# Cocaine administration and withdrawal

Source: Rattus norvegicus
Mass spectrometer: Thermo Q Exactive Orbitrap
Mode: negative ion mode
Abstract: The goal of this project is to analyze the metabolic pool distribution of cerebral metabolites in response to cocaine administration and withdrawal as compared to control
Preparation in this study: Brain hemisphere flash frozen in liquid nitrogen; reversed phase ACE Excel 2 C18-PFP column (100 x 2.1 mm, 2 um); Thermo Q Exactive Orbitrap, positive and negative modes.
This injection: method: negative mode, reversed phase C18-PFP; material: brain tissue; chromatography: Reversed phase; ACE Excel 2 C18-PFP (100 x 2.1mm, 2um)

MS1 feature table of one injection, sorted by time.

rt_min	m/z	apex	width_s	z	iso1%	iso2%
2.88	953.1	6.3e3	3	-	-	-
2.88	293.9	6.1e3	2	-	-	-
2.88	557.3	5.9e3	4	-	-	-
2.88	845.1	5.9e3	5	-	-	-
2.88	604.1	5.8e3	3	-	-	-
2.88	534.0	5.6e3	2	-	-	-
2.88	671.1	5.5e3	7	-	-	-
2.89	618.1	3.4e4	3	-	-	-
2.89	181.0	3.3e4	2	1	8	-
2.89	692.0	3.0e4	2	1	39	-
2.89	328.3	3.0e4	2	-	-	-
2.89	841.0	2.7e4	2	1	42	-
2.89	847.7	1.8e4	1	1	35	-
2.89	518.0	1.8e4	3	-	-	-
2.89	423.1	1.7e4	4	-	-	-
2.89	843.2	1.6e4	4	1	52	-
2.89	749.0	1.5e4	2	1	40	-
2.89	430.1	1.3e4	2	1	41	-
2.89	635.1	1.3e4	3	-	-	-
2.89	840.2	1.3e4	3	-	-	-
2.89	329.4	1.2e4	3	-	-	-
2.89	892.9	1.2e4	1	1	52	-
2.89	183.1	1.2e4	3	-	-	-
2.89	839.0	1.2e4	3	-	-	-
2.89	235.2	1.2e4	2	-	-	-
2.89	909.1	9.8e3	5	-	-	-
2.89	790.4	8.9e3	3	-	-	-
2.89	891.7	8.5e3	3	-	-	-
2.89	998.7	7.6e3	3	-	-	-
2.89	296.1	7.5e3	3	-	-	-
2.89	849.7	7.3e3	2	-	-	-
2.89	165.1	7.1e3	9	-	-	-
2.89	964.9	6.9e3	5	-	-	-
2.89	161.0	6.8e3	3	-	-	-
2.89	234.0	6.7e3	2	-	-	-
2.89	872.3	6.4e3	3	-	-	-
2.89	912.0	6.0e3	4	-	-	-
2.89	599.1	5.6e3	3	-	-	-
2.89	570.0	5.5e3	4	-	-	-
2.89	451.2	5.4e3	2	-	-	-
2.89	866.1	5.4e3	5	-	-	-
2.90	474.3	2.7e4	2	1	24	-
2.90	619.2	2.6e4	3	-	-	-
2.90	694.1	2.2e4	2	1	28	-
2.90	517.6	2.2e4	3	-	-	-
2.90	456.2	1.9e4	2	1	34	-
2.90	519.0	1.4e4	2	-	-	-
2.90	519.9	1.3e4	2	-	-	-
2.90	662.1	1.3e4	5	1	59	-
2.90	240.2	1.0e4	2	-	-	-
2.90	395.4	9.9e3	3	-	-	-
2.90	857.1	9.8e3	5	-	-	-
2.90	914.9	9.7e3	2	1	82	-
2.90	881.0	9.3e3	4	-	-	-
2.90	907.9	7.8e3	3	-	-	-
2.90	698.3	7.7e3	2	-	-	-
2.90	314.3	7.2e3	3	-	-	-
2.90	498.7	7.0e3	3	-	-	-
2.90	780.3	6.9e3	4	-	-	-
2.90	579.3	6.9e3	3	-	-	-
2.90	178.2	6.5e3	3	-	-	-
2.90	656.3	6.4e3	3	-	-	-
2.90	793.3	6.3e3	3	-	-	-
2.90	877.2	6.2e3	6	-	-	-
2.90	545.0	6.1e3	6	-	-	-
2.90	313.2	5.9e3	3	-	-	-
2.90	355.2	5.8e3	3	-	-	-
2.90	280.2	5.8e3	3	-	-	-
2.90	510.4	5.8e3	2	1	49	-
2.90	871.0	5.5e3	2	-	-	-
2.90	541.1	5.4e3	3	-	-	-
2.90	967.7	5.4e3	3	-	-	-
2.90	486.1	5.3e3	2	-	-	-
2.90	302.2	2.9e4	2	1	22	-
2.90	737.7	2.6e4	4	-	-	-
2.90	583.1	1.9e4	3	-	-	-
2.90	540.2	1.8e4	2	1	41	-
2.90	638.1	1.4e4	3	1	60	-
2.90	438.2	1.4e4	2	-	-	-
2.90	258.2	1.3e4	2	-	-	-
2.90	751.1	9.3e3	3	1	46	-
2.90	832.0	8.4e3	4	-	-	-
2.90	558.0	7.8e3	3	-	-	-
2.90	806.0	7.8e3	3	-	-	-
2.90	587.3	7.7e3	4	-	-	-
2.90	547.2	7.3e3	4	-	-	-
2.90	634.4	7.1e3	3	-	-	-
2.90	982.5	6.8e3	6	-	-	-
2.90	440.1	6.7e3	2	-	-	-
2.90	856.1	6.6e3	4	-	-	-
2.90	573.1	6.1e3	3	-	-	-
2.90	757.2	5.7e3	3	-	-	-
2.90	629.2	5.7e3	4	-	-	-
2.90	661.1	5.6e3	6	-	-	-
2.90	449.5	5.4e3	2	-	-	-
2.91	738.1	3.6e4	2	1	38	9
2.91	444.0	3.0e4	3	1	22	-
2.91	581.1	2.5e4	3	1	33	-
2.91	446.0	1.4e4	3	-	-	-
2.91	833.0	9.6e3	4	-	-	-
